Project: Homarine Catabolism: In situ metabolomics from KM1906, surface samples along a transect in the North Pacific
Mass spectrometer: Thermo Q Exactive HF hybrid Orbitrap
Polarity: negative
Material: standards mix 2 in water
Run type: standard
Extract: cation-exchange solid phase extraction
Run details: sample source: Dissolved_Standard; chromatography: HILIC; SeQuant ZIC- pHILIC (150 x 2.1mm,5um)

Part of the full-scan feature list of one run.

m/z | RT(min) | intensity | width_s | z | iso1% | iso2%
116.927 | 9.09 | 1.0e6 | 8 | - | - | -
80.964 | 9.11 | 1.1e6 | 31 | - | - | -
61.987 | 9.14 | 1.7e6 | 10 | - | - | -
233.103 | 9.14 | 6.9e5 | 15 | 1 | 16 | -
106.040 | 9.19 | 3.3e6 | 4 | - | - | -
107.035 | 9.19 | 8.5e5 | 4 | - | - | -
132.056 | 9.19 | 5.4e5 | 4 | - | - | -
109.040 | 9.19 | 4.5e5 | 7 | - | - | -
304.066 | 9.23 | 5.2e5 | 19 | 1 | 19 | -
182.012 | 9.23 | 4.6e5 | 18 | - | - | -
282.085 | 9.25 | 4.1e6 | 18 | 1 | 10 | -
116.927 | 9.26 | 1.2e6 | 23 | - | - | -
232.924 | 9.26 | 4.1e5 | 26 | - | - | -
76.969 | 9.32 | 9.5e5 | 104 | - | - | -
61.987 | 9.36 | 1.9e6 | 14 | - | - | -
256.059 | 9.39 | 5.2e5 | 20 | - | - | -
106.040 | 9.45 | 2.1e6 | 4 | - | - | -
109.040 | 9.45 | 5.5e5 | 5 | - | - | -
107.035 | 9.45 | 5.0e5 | 6 | - | - | -
83.024 | 9.45 | 3.9e5 | 6 | - | - | -
61.987 | 9.49 | 2.1e6 | 13 | - | - | -
181.059 | 9.50 | 4.6e5 | 20 | - | - | -
230.103 | 9.50 | 4.1e5 | 12 | 1 | 16 | -
362.157 | 9.54 | 6.3e5 | 13 | - | - | -
141.066 | 9.55 | 1.1e7 | 17 | 1 | 6 | -
305.123 | 9.55 | 8.7e5 | 14 | - | - | -
315.032 | 9.55 | 7.5e5 | 15 | 1 | 15 | -
146.081 | 9.57 | 3.7e5 | 17 | - | - | -
61.017 | 9.58 | 5.3e5 | 9 | - | - | -
61.987 | 9.67 | 1.9e6 | 22 | - | - | -
61.017 | 9.68 | 4.1e5 | 8 | - | - | -
227.045 | 9.74 | 4.4e5 | 21 | - | - | -
262.093 | 9.76 | 7.9e5 | 39 | 1 | 12 | -
61.017 | 9.78 | 6.9e5 | 5 | - | - | -
391.572 | 9.81 | 6.3e5 | 16 | 2 | 34 | -
80.964 | 9.82 | 1.0e6 | 76 | - | - | -
784.150 | 9.84 | 1.2e6 | 16 | 1 | 33 | 10
106.040 | 9.84 | 1.2e6 | 8 | - | - | -
578.188 | 9.84 | 7.6e5 | 15 | 1 | 25 | 8
455.098 | 9.85 | 1.6e6 | 21 | - | - | -
154.017 | 9.90 | 8.5e6 | 18 | 1 | 3 | -
61.001 | 9.91 | 3.9e5 | 14 | - | - | -
106.040 | 9.94 | 1.1e6 | 5 | - | - | -
408.118 | 9.94 | 3.9e5 | 15 | - | - | -
253.093 | 9.96 | 4.2e6 | 17 | 1 | 10 | 2
219.087 | 9.97 | 1.7e6 | 15 | 1 | 13 | -
275.075 | 10.00 | 4.9e5 | 15 | - | - | -
106.040 | 10.03 | 1.1e6 | 5 | - | - | -
76.969 | 10.09 | 8.8e5 | 20 | - | - | -
96.976 | 10.12 | 3.6e5 | 211 | - | - | -
154.946 | 10.20 | 1.4e6 | 26 | - | - | -
95.979 | 10.20 | 5.8e5 | 347 | - | - | -
232.924 | 10.21 | 5.3e5 | 21 | - | - | -
76.969 | 10.26 | 9.3e5 | 32 | - | - | -
132.056 | 10.26 | 4.1e5 | 8 | - | - | -
194.939 | 10.28 | 4.1e5 | 18 | - | - | -
107.035 | 10.31 | 4.6e5 | 8 | - | - | -
61.017 | 10.31 | 3.7e5 | 8 | - | - | -
61.017 | 10.32 | 5.7e5 | 5 | - | - | -
106.040 | 10.34 | 1.9e6 | 8 | - | - | -
109.040 | 10.34 | 4.3e5 | 5 | - | - | -
61.987 | 10.37 | 1.8e6 | 7 | - | - | -
85.028 | 10.37 | 5.5e5 | 6 | - | - | -
225.038 | 10.42 | 9.5e5 | 16 | - | - | -
104.042 | 10.43 | 5.4e5 | 16 | - | - | -
85.028 | 10.45 | 6.9e5 | 12 | - | - | -
203.056 | 10.46 | 3.2e6 | 15 | - | - | -
61.987 | 10.46 | 1.7e6 | 5 | - | - | -
73.028 | 10.46 | 4.7e5 | 54 | - | - | -
103.039 | 10.48 | 1.2e7 | 16 | - | - | -
117.018 | 10.48 | 3.1e6 | 16 | 1 | 5 | -
344.040 | 10.51 | 2.8e6 | 18 | 1 | 12 | -
106.040 | 10.52 | 5.6e5 | 8 | - | - | -
239.115 | 10.56 | 3.0e6 | 19 | 1 | 11 | -
366.022 | 10.60 | 5.5e5 | 19 | - | - | -
189.076 | 10.62 | 4.6e5 | 14 | - | - | -
61.987 | 10.63 | 1.7e6 | 9 | - | - | -
61.987 | 10.68 | 1.8e6 | 5 | - | - | -
106.040 | 10.68 | 1.1e6 | 4 | - | - | -
80.964 | 10.77 | 8.8e5 | 72 | - | - | -
61.987 | 10.82 | 2.0e6 | 8 | - | - | -
96.976 | 10.82 | 4.1e5 | 19 | - | - | -
664.118 | 10.87 | 1.0e6 | 15 | 1 | 26 | -
214.080 | 10.90 | 6.1e5 | 79 | - | - | -
297.973 | 10.93 | 7.4e5 | 17 | - | - | -
124.006 | 10.98 | 1.1e7 | 19 | 1 | 2 | 5
271.004 | 10.98 | 8.1e5 | 14 | - | - | -
61.987 | 11.01 | 2.1e6 | 10 | - | - | -
61.987 | 11.06 | 1.9e6 | 5 | - | - | -
61.017 | 11.09 | 5.3e5 | 5 | - | - | -
61.987 | 11.17 | 2.1e6 | 6 | - | - | -
157.061 | 11.17 | 5.9e5 | 16 | - | - | -
187.061 | 11.22 | 2.1e6 | 16 | 1 | 9 | -
61.987 | 11.23 | 2.1e6 | 10 | - | - | -
76.969 | 11.23 | 9.3e5 | 7 | - | - | -
100.984 | 11.23 | 4.0e5 | 149 | - | - | -
106.040 | 11.31 | 2.7e6 | 4 | - | - | -
107.035 | 11.31 | 9.4e5 | 5 | - | - | -
109.040 | 11.31 | 6.7e5 | 4 | - | - | -
132.056 | 11.31 | 4.9e5 | 7 | - | - | -
217.033 | 11.32 | 5.0e5 | 18 | - | - | -
195.051 | 11.34 | 1.3e7 | 19 | 1 | 7 | 1
194.939 | 11.42 | 4.6e5 | 35 | - | - | -
116.927 | 11.47 | 6.5e5 | 15 | - | - | -
106.040 | 11.52 | 2.5e6 | 4 | - | - | -
61.987 | 11.52 | 1.9e6 | 11 | - | - | -
116.927 | 11.52 | 6.3e5 | 10 | - | - | -
83.024 | 11.52 | 6.2e5 | 7 | - | - | -
109.040 | 11.52 | 6.0e5 | 8 | - | - | -
107.035 | 11.52 | 5.8e5 | 11 | - | - | -
96.976 | 11.54 | 3.7e5 | 15 | - | - | -
346.056 | 11.57 | 1.7e6 | 14 | 1 | 13 | -
662.103 | 11.69 | 1.2e6 | 13 | 1 | 26 | 7
61.001 | 11.72 | 4.1e5 | 116 | - | - | -
146.045 | 11.75 | 2.1e6 | 14 | 1 | 8 | -
106.040 | 11.79 | 1.8e6 | 7 | - | - | -
107.035 | 11.79 | 5.2e5 | 5 | - | - | -
109.040 | 11.79 | 4.5e5 | 7 | - | - | -
83.024 | 11.79 | 3.7e5 | 7 | - | - | -
61.987 | 11.80 | 2.1e6 | 17 | - | - | -
154.017 | 11.83 | 7.5e6 | 20 | - | - | -
214.080 | 11.83 | 6.2e5 | 52 | 1 | 13 | -
247.081 | 11.83 | 4.1e5 | 15 | - | - | -
96.976 | 11.88 | 3.8e5 | 9 | - | - | -
225.099 | 11.89 | 3.7e6 | 16 | 1 | 10 | -
76.969 | 11.92 | 9.7e5 | 185 | - | - | -
88.039 | 11.92 | 9.3e5 | 14 | - | - | -
61.987 | 11.94 | 2.1e6 | 12 | - | - | -
61.017 | 11.95 | 5.1e5 | 11 | - | - | -
152.001 | 11.99 | 2.0e6 | 13 | - | - | -
203.056 | 12.05 | 8.7e5 | 12 | - | - | -
138.022 | 12.08 | 4.9e6 | 16 | 1 | 3 | 5
61.987 | 12.11 | 1.9e6 | 9 | - | - | -
214.081 | 12.19 | 5.6e5 | 5 | - | - | -
106.040 | 12.20 | 9.7e5 | 4 | - | - | -
172.957 | 12.24 | 4.4e6 | 120 | - | - | -
173.957 | 12.24 | 5.1e5 | 50 | 1 | 22 | -
162.959 | 12.24 | 4.7e5 | 24 | - | - | -
232.924 | 12.25 | 7.3e5 | 36 | - | - | -
116.927 | 12.25 | 6.3e5 | 54 | - | - | -
61.017 | 12.25 | 3.9e5 | 11 | - | - | -
61.987 | 12.30 | 1.9e6 | 8 | - | - | -
243.049 | 12.32 | 4.4e5 | 22 | - | - | -
161.045 | 12.39 | 4.8e5 | 31 | - | - | -
558.064 | 12.41 | 1.4e6 | 13 | 1 | 16 | 5
171.006 | 12.44 | 1.7e6 | 15 | - | - | -
404.105 | 12.47 | 4.7e5 | 15 | 1 | 19 | -
341.109 | 12.49 | 3.3e6 | 16 | 1 | 14 | -
99.008 | 12.49 | 5.6e5 | 4 | - | - | -
363.091 | 12.49 | 4.2e5 | 18 | 1 | 19 | -
213.074 | 12.58 | 5.9e5 | 8 | - | - | -
117.018 | 12.61 | 6.9e7 | 13 | 1 | 4 | 1
73.028 | 12.61 | 4.8e6 | 13 | 1 | 4 | -
106.040 | 12.61 | 1.8e6 | 5 | - | - | -
99.008 | 12.61 | 1.4e6 | 12 | - | - | -
132.056 | 12.61 | 3.7e5 | 9 | - | - | -
139.000 | 12.62 | 4.4e5 | 12 | - | - | -
606.075 | 12.65 | 3.0e6 | 12 | 1 | 21 | 6
426.022 | 12.65 | 7.6e5 | 14 | - | - | -
302.533 | 12.65 | 4.5e5 | 13 | 2 | 21 | -
101.023 | 12.67 | 1.8e6 | 12 | - | - | -
106.040 | 12.67 | 1.1e6 | 4 | - | - | -
96.968 | 12.67 | 9.7e5 | 7 | - | - | -
628.057 | 12.67 | 5.1e5 | 13 | - | - | -
107.035 | 12.69 | 3.8e5 | 6 | - | - | -
168.990 | 12.70 | 9.0e5 | 12 | - | - | -
246.968 | 12.70 | 4.6e5 | 11 | - | - | -
211.912 | 12.72 | 3.6e5 | 6 | - | - | -
167.996 | 12.73 | 7.7e6 | 13 | 1 | 4 | 5
189.979 | 12.73 | 6.0e5 | 17 | - | - | -
61.017 | 12.73 | 5.6e5 | 6 | - | - | -
61.987 | 12.75 | 2.1e6 | 12 | - | - | -
61.987 | 12.86 | 1.9e6 | 4 | - | - | -
154.946 | 12.87 | 1.2e6 | 57 | - | - | -
61.017 | 12.87 | 5.4e5 | 21 | - | - | -
173.957 | 12.87 | 4.1e5 | 53 | - | - | -
188.939 | 12.89 | 3.9e5 | 20 | - | - | -
194.939 | 12.90 | 3.6e5 | 46 | - | - | -
61.987 | 12.95 | 1.9e6 | 12 | - | - | -
232.924 | 12.98 | 5.9e5 | 53 | - | - | -
291.109 | 13.03 | 3.8e5 | 10 | - | - | -
61.018 | 13.06 | 3.8e5 | 6 | - | - | -
229.012 | 13.09 | 1.3e6 | 13 | 1 | 9 | -
117.018 | 13.09 | 1.0e6 | 15 | - | - | -
61.987 | 13.11 | 1.8e6 | 6 | - | - | -
259.022 | 13.12 | 2.0e6 | 14 | 1 | 7 | -
221.060 | 13.12 | 1.6e6 | 12 | 1 | 8 | 6
243.042 | 13.12 | 5.2e5 | 16 | - | - | -
80.964 | 13.17 | 8.9e5 | 101 | - | - | -
133.013 | 13.19 | 4.1e5 | 20 | - | - | -
305.088 | 13.20 | 2.2e6 | 12 | 1 | 14 | -
61.987 | 13.26 | 1.9e6 | 9 | - | - | -
101.023 | 13.26 | 1.8e6 | 13 | - | - | -
106.040 | 13.26 | 9.0e5 | 4 | - | - | -
90.970 | 13.31 | 3.7e5 | 260 | - | - | -
228.932 | 13.34 | 4.1e5 | 22 | - | - | -
106.040 | 13.36 | 9.6e5 | 4 | - | - | -
117.018 | 13.37 | 7.7e5 | 48 | - | - | -
162.959 | 13.37 | 6.2e5 | 31 | - | - | -
61.987 | 13.40 | 1.7e6 | 6 | - | - | -
100.984 | 13.42 | 4.7e5 | 87 | - | - | -
565.048 | 13.56 | 2.9e6 | 12 | 1 | 17 | 6
587.030 | 13.56 | 8.6e5 | 12 | 1 | 18 | -
282.020 | 13.56 | 4.0e5 | 12 | 2 | 26 | -
80.964 | 13.65 | 9.8e5 | 61 | - | - | -
505.988 | 13.68 | 5.9e5 | 16 | - | - | -
214.080 | 13.71 | 6.4e5 | 78 | 1 | 14 | -
106.040 | 13.76 | 1.1e6 | 4 | - | - | -
109.040 | 13.76 | 3.7e5 | 6 | - | - | -
362.051 | 13.78 | 1.4e6 | 15 | - | - | -
61.001 | 13.82 | 4.1e5 | 67 | - | - | -
186.947 | 13.87 | 2.3e7 | 18 | 1 | 4 | 35
150.970 | 13.87 | 5.5e6 | 18 | 1 | 4 | -
211.912 | 13.88 | 3.7e5 | 11 | - | - | -
208.929 | 13.88 | 3.7e5 | 15 | - | - | -
742.069 | 13.93 | 1.0e6 | 15 | 1 | 23 | 8
214.080 | 13.93 | 5.2e5 | 14 | - | - | -
61.017 | 13.96 | 6.0e5 | 10 | - | - | -
101.023 | 14.01 | 1.4e6 | 12 | - | - | -
61.987 | 14.01 | 1.3e6 | 17 | - | - | -
149.008 | 14.04 | 3.9e5 | 21 | - | - | -
184.985 | 14.06 | 7.0e5 | 14 | - | - | -
200.986 | 14.09 | 4.1e5 | 29 | - | - | -
106.040 | 14.12 | 1.1e6 | 8 | - | - | -
107.035 | 14.12 | 3.6e5 | 5 | - | - | -
61.987 | 14.13 | 1.5e6 | 10 | - | - | -
95.979 | 14.16 | 4.2e5 | 135 | - | - | -
172.957 | 14.18 | 2.4e6 | 17 | - | - | -
61.017 | 14.18 | 6.1e5 | 5 | - | - | -
154.946 | 14.19 | 7.3e5 | 18 | - | - | -
96.959 | 14.19 | 6.3e5 | 5 | - | - | -
162.959 | 14.19 | 4.7e5 | 21 | - | - | -
228.932 | 14.19 | 3.6e5 | 14 | - | - | -
61.987 | 14.23 | 1.4e6 | 13 | - | - | -
101.023 | 14.24 | 1.5e6 | 22 | - | - | -
106.040 | 14.26 | 1.3e6 | 3 | - | - | -
160.952 | 14.32 | 4.0e5 | 13 | - | - | -
88.987 | 14.34 | 5.9e5 | 16 | - | - | -
138.970 | 14.41 | 1.7e7 | 16 | 1 | 2 | 5
94.980 | 14.41 | 1.4e7 | 25 | - | - | -
689.088 | 14.41 | 1.5e6 | 13 | 1 | 22 | -
79.956 | 14.41 | 6.6e5 | 17 | - | - | -
141.000 | 14.43 | 4.0e5 | 227 | - | - | -
106.040 | 14.44 | 1.9e6 | 4 | - | - | -
109.040 | 14.44 | 5.6e5 | 4 | - | - | -
83.024 | 14.44 | 5.0e5 | 4 | - | - | -
107.035 | 14.44 | 4.8e5 | 4 | - | - | -
344.040 | 14.46 | 6.7e5 | 13 | 2 | 22 | -
61.987 | 14.48 | 1.2e6 | 5 | - | - | -
611.145 | 14.48 | 9.0e5 | 12 | 1 | 27 | -
211.911 | 14.48 | 4.4e5 | 7 | - | - | -
61.017 | 14.49 | 8.7e5 | 9 | - | - | -
98.955 | 14.52 | 7.4e5 | 8 | - | - | -
194.927 | 14.54 | 1.6e6 | 11 | - | - | -
216.909 | 14.54 | 1.2e6 | 14 | - | - | -
61.987 | 14.54 | 1.2e6 | 4 | - | - | -
96.959 | 14.55 | 1.7e7 | 14 | - | - | -
174.937 | 14.55 | 6.1e5 | 9 | - | - | -
98.955 | 14.57 | 7.9e5 | 7 | - | - | -
118.941 | 14.58 | 1.1e6 | 26 | - | - | -
252.915 | 14.58 | 4.1e5 | 8 | - | - | -
80.964 | 14.60 | 8.0e5 | 11 | - | - | -
270.926 | 14.60 | 5.9e5 | 10 | - | - | -
158.934 | 14.60 | 3.7e5 | 15 | - | - | -
61.987 | 14.66 | 1.5e6 | 9 | - | - | -
101.023 | 14.71 | 1.5e6 | 10 | - | - | -
232.924 | 14.74 | 3.6e5 | 188 | - | - | -
61.987 | 14.76 | 1.6e6 | 8 | - | - | -
80.964 | 14.79 | 6.7e5 | 4 | - | - | -
106.040 | 14.85 | 1.6e6 | 11 | 1 | 5 | -
83.024 | 14.87 | 6.0e5 | 7 | - | - | -
109.040 | 14.87 | 5.3e5 | 11 | - | - | -
101.023 | 14.88 | 1.2e6 | 43 | - | - | -
61.017 | 14.90 | 5.0e5 | 6 | - | - | -
211.912 | 14.91 | 3.8e5 | 7 | - | - | -
61.017 | 14.93 | 4.0e5 | 7 | - | - | -
111.008 | 14.93 | 4.0e5 | 13 | - | - | -
191.019 | 14.94 | 5.3e6 | 14 | - | - | -
188.947 | 14.94 | 4.1e5 | 14 | - | - | -
166.965 | 14.96 | 2.8e6 | 15 | 1 | 4 | 6
192.023 | 14.99 | 4.5e5 | 12 | - | - | -
61.987 | 15.15 | 1.5e6 | 19 | - | - | -
61.017 | 15.15 | 5.4e5 | 5 | - | - | -
80.964 | 15.18 | 1.0e6 | 22 | - | - | -
100.984 | 15.18 | 4.1e5 | 45 | - | - | -
106.040 | 15.22 | 1.4e6 | 4 | - | - | -
109.040 | 15.22 | 4.4e5 | 5 | - | - | -
107.035 | 15.22 | 4.3e5 | 6 | - | - | -
61.017 | 15.40 | 5.7e5 | 9 | - | - | -
61.987 | 15.58 | 1.4e6 | 23 | - | - | -
80.964 | 15.58 | 1.1e6 | 32 | - | - | -
107.035 | 15.63 | 4.7e5 | 21 | - | - | -
172.957 | 15.66 | 2.2e6 | 189 | - | - | -
101.023 | 15.70 | 1.2e6 | 17 | - | - | -
61.987 | 15.75 | 1.3e6 | 8 | - | - | -
195.905 | 15.77 | 3.7e5 | 105 | - | - | -
61.017 | 15.80 | 4.6e5 | 5 | - | - | -
117.928 | 15.81 | 3.9e5 | 111 | - | - | -
194.905 | 15.83 | 2.2e6 | 113 | - | - | -
272.883 | 15.83 | 4.2e5 | 97 | - | - | -
521.984 | 15.83 | 3.6e5 | 16 | - | - | -
106.040 | 15.87 | 2.1e6 | 8 | - | - | -
83.024 | 15.87 | 7.3e5 | 8 | - | - | -
61.987 | 15.90 | 1.3e6 | 5 | - | - | -
61.017 | 15.93 | 5.0e5 | 5 | - | - | -
61.017 | 15.96 | 5.7e5 | 4 | - | - | -
76.969 | 16.01 | 5.8e5 | 207 | - | - | -
61.987 | 16.03 | 1.3e6 | 10 | - | - | -
101.023 | 16.03 | 1.1e6 | 17 | - | - | -
83.024 | 16.06 | 4.7e5 | 7 | - | - | -
145.051 | 16.07 | 3.7e5 | 4 | - | - | -
116.927 | 16.14 | 3.2e6 | 116 | - | - | -
106.040 | 16.21 | 2.6e6 | 6 | 1 | 4 | -
107.035 | 16.21 | 7.7e5 | 5 | - | - | -
109.040 | 16.21 | 7.4e5 | 5 | - | - | -
132.056 | 16.21 | 5.5e5 | 6 | - | - | -
61.017 | 16.21 | 4.6e5 | 16 | - | - | -
61.017 | 16.21 | 3.9e5 | 8 | - | - | -
61.987 | 16.31 | 1.3e6 | 13 | - | - | -
109.040 | 16.57 | 5.5e5 | 5 | - | - | -
83.024 | 16.59 | 4.7e5 | 9 | - | - | -
61.987 | 16.66 | 1.4e6 | 5 | - | - | -
80.964 | 16.68 | 9.3e5 | 50 | - | - | -
101.023 | 16.69 | 1.1e6 | 23 | - | - | -
106.040 | 16.74 | 2.4e6 | 5 | 1 | 4 | -
91.029 | 16.74 | 3.8e5 | 5 | - | - | -
132.056 | 16.74 | 3.7e5 | 7 | - | - | -
107.035 | 16.76 | 7.0e5 | 7 | - | - | -
61.987 | 16.80 | 1.3e6 | 12 | - | - | -
141.000 | 16.80 | 3.9e5 | 264 | - | - | -
101.023 | 16.88 | 1.1e6 | 29 | - | - | -
106.040 | 16.90 | 2.5e6 | 5 | - | - | -
107.035 | 16.90 | 7.5e5 | 3 | - | - | -
109.040 | 16.90 | 7.2e5 | 5 | - | - | -
145.051 | 16.91 | 3.7e5 | 6 | - | - | -
95.979 | 16.94 | 3.9e5 | 347 | - | - | -
61.017 | 16.97 | 6.1e5 | 8 | - | - | -
188.939 | 17.01 | 4.0e5 | 173 | - | - | -
61.017 | 17.18 | 4.4e5 | 5 | - | - | -
106.040 | 17.24 | 1.9e6 | 4 | - | - | -
61.987 | 17.32 | 1.4e6 | 6 | - | - | -
101.023 | 17.32 | 9.8e5 | 9 | - | - | -
162.959 | 17.32 | 7.1e5 | 170 | - | - | -
107.035 | 17.38 | 4.3e5 | 19 | - | - | -
61.987 | 17.41 | 1.2e6 | 6 | - | - | -
154.946 | 17.43 | 7.7e5 | 189 | - | - | -
228.932 | 17.50 | 4.9e5 | 163 | - | - | -
61.987 | 17.52 | 1.3e6 | 7 | - | - | -
83.024 | 17.52 | 4.0e5 | 7 | - | - | -
61.017 | 17.53 | 4.4e5 | 9 | - | - | -
61.987 | 17.60 | 1.2e6 | 11 | - | - | -
116.927 | 17.61 | 1.1e6 | 10 | - | - | -
107.035 | 17.67 | 5.5e5 | 7 | - | - | -
135.944 | 17.80 | 4.6e5 | 7 | - | - | -
80.964 | 17.81 | 7.6e5 | 25 | - | - | -
378.844 | 17.83 | 3.9e5 | 21 | - | - | -
96.959 | 17.85 | 9.6e5 | 6 | - | - | -
135.944 | 17.85 | 5.3e5 | 15 | - | - | -
106.040 | 17.86 | 1.9e6 | 15 | - | - | -
109.040 | 17.88 | 4.7e5 | 12 | - | - | -
78.958 | 17.88 | 4.2e5 | 15 | - | - | -
238.892 | 17.89 | 2.6e7 | 11 | 1 | 0 | 2
118.941 | 17.89 | 2.3e6 | 13 | - | - | -
478.791 | 17.89 | 5.6e5 | 10 | - | - | -
316.869 | 17.91 | 8.3e5 | 9 | - | - | -
500.773 | 17.91 | 5.9e5 | 12 | - | - | -
158.924 | 17.92 | 1.6e6 | 13 | - | - | -
271.865 | 17.92 | 4.6e5 | 16 | - | - | -
394.846 | 17.92 | 4.3e5 | 9 | - | - | -
282.856 | 17.94 | 1.2e6 | 18 | - | - | -
522.755 | 17.94 | 3.9e5 | 11 | - | - | -
260.874 | 17.95 | 2.8e6 | 17 | - | - | -
96.959 | 17.97 | 9.3e5 | 5 | - | - | -
61.001 | 17.97 | 4.0e5 | 64 | - | - | -
106.040 | 18.00 | 8.7e5 | 6 | - | - | -
61.987 | 18.03 | 1.2e6 | 14 | - | - | -
61.987 | 18.18 | 1.3e6 | 9 | - | - | -
76.969 | 18.23 | 5.5e5 | 7 | - | - | -
61.017 | 18.25 | 5.1e5 | 6 | - | - | -
116.927 | 18.26 | 1.0e6 | 22 | - | - | -
109.040 | 18.31 | 4.7e5 | 8 | - | - | -
214.080 | 18.31 | 4.6e5 | 10 | - | - | -
83.024 | 18.31 | 3.9e5 | 8 | - | - | -
61.987 | 18.34 | 1.4e6 | 13 | - | - | -
106.040 | 18.37 | 1.2e6 | 5 | - | - | -
318.858 | 18.40 | 5.1e5 | 12 | - | - | -
61.987 | 18.54 | 1.4e6 | 4 | - | - | -
61.987 | 18.60 | 1.5e6 | 6 | - | - | -
106.040 | 18.62 | 5.7e5 | 4 | - | - | -
61.017 | 18.73 | 5.5e5 | 13 | - | - | -
61.017 | 18.76 | 3.8e5 | 5 | - | - | -
172.957 | 18.85 | 2.7e6 | 158 | - | - | -
232.924 | 18.85 | 4.3e5 | 91 | - | - | -
61.987 | 18.86 | 1.6e6 | 14 | - | - | -
80.964 | 18.91 | 9.8e5 | 41 | - | - | -
101.023 | 18.91 | 9.1e5 | 30 | - | - | -
154.946 | 18.93 | 8.8e5 | 158 | - | - | -
61.987 | 18.97 | 1.4e6 | 19 | - | - | -
76.969 | 19.02 | 5.7e5 | 53 | - | - | -
106.040 | 19.03 | 8.7e5 | 8 | - | - | -
